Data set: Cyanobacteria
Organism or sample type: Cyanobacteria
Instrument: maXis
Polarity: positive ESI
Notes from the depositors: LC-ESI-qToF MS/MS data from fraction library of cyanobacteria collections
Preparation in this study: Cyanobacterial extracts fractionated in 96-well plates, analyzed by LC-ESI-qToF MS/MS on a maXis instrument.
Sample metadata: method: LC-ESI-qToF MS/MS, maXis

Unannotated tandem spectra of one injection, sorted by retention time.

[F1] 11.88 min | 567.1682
- 158.9605 | 25
- 191.0340 | 11
- 226.9496 | 53
- 265.9600 | 15
- 294.9397 | 14
- 362.9246 | 100
- 430.9160 | 22
- 478.5452 | 13
- 523.5725 | 16
- 530.0420 | 11
- 535.2653 | 12
- 565.3296 | 19
- 565.3931 | 16
- 565.4749 | 24

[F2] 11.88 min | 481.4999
- 120.9847 | 54
- 135.0793 | 37
- 155.1078 | 37
- 165.1012 | 39
- 171.0648 | 45
- 193.1241 | 44
- 226.9470 | 67
- 242.2853 | 41
- 243.1346 | 47
- 283.1660 | 37
- 441.2955 | 100
- 442.3127 | 69
- 478.2686 | 37
- 479.3788 | 37

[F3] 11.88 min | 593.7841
- 173.0806 | 52
- 227.2098 | 54
- 254.2852 | 63
- 313.2717 | 68
- 315.1960 | 75
- 325.0654 | 57
- 335.2579 | 59
- 525.2879 | 100
- 526.2898 | 74
- 529.3140 | 52
- 550.5953 | 62
- 555.4881 | 58
- 563.3657 | 56
- 586.3771 | 59

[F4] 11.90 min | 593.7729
- 173.0822 | 84
- 184.8884 | 90
- 217.1059 | 65
- 287.1528 | 68
- 305.9677 | 79
- 315.1906 | 100
- 388.8515 | 65
- 471.3170 | 64
- 499.2689 | 66
- 525.2834 | 87
- 526.2940 | 78
- 526.3815 | 79
- 536.3290 | 77
- 591.3403 | 78

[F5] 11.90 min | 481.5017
- 99.1182 | 60
- 123.0964 | 54
- 159.0419 | 54
- 262.8712 | 53
- 264.9203 | 73
- 315.0727 | 69
- 339.1752 | 53
- 345.0301 | 53
- 441.2921 | 100
- 442.3070 | 75
- 444.3002 | 56
- 479.2068 | 53
- 479.2504 | 57
- 479.3828 | 56

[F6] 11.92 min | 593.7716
- 174.0848 | 31
- 226.9503 | 77
- 261.2236 | 43
- 313.2767 | 42
- 315.1977 | 44
- 317.2036 | 49
- 333.2216 | 34
- 335.2570 | 59
- 420.3253 | 36
- 456.8304 | 48
- 505.0338 | 35
- 525.2875 | 100
- 590.5958 | 41
- 591.4549 | 68

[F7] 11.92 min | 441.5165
- 151.9663 | 47
- 175.0370 | 59
- 239.1941 | 54
- 262.8744 | 49
- 275.1205 | 60
- 299.1639 | 58
- 308.9611 | 47
- 337.2470 | 53
- 396.4273 | 66
- 398.2969 | 100
- 405.7128 | 49
- 416.7028 | 58
- 438.2336 | 78
- 439.3445 | 48

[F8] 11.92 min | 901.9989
- 158.9616 | 20
- 226.9496 | 59
- 362.9222 | 36
- 430.9091 | 21
- 533.2479 | 57
- 534.2592 | 39
- 575.2645 | 21
- 592.2676 | 55
- 593.2736 | 100
- 594.2715 | 34
- 623.2820 | 22
- 629.4731 | 25
- 866.5276 | 26
- 883.5370 | 37

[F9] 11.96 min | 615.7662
- 226.9525 | 15
- 235.1256 | 10
- 263.1577 | 9
- 293.2095 | 14
- 294.2091 | 11
- 295.2265 | 12
- 481.2620 | 14
- 527.3710 | 11
- 571.4915 | 10
- 611.8836 | 9
- 612.5547 | 13
- 613.3404 | 100
- 613.4479 | 21
- 613.5205 | 14

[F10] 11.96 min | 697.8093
- 158.9662 | 21
- 226.9511 | 27
- 256.9761 | 12
- 430.9109 | 47
- 498.9132 | 17
- 566.8946 | 12
- 629.4763 | 100
- 630.4766 | 44
- 631.4988 | 16
- 633.4948 | 17
- 678.5161 | 13
- 679.5097 | 14
- 681.4854 | 15
- 694.6290 | 13

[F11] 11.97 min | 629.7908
- 159.0037 | 7
- 227.0147 | 10
- 313.3577 | 18
- 314.3572 | 11
- 317.2929 | 100
- 318.2944 | 23
- 363.0236 | 22
- 373.3340 | 20
- 431.0318 | 30
- 499.0235 | 13
- 597.6871 | 9
- 627.5347 | 14
- 627.6268 | 7
- 627.7262 | 10

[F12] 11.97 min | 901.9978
- 227.0129 | 37
- 431.0363 | 16
- 533.3984 | 25
- 534.3949 | 22
- 575.4143 | 14
- 579.4506 | 16
- 592.4286 | 17
- 593.4316 | 100
- 594.4352 | 36
- 629.6442 | 15
- 805.8046 | 13
- 882.7527 | 14
- 883.7706 | 18
- 899.7708 | 91
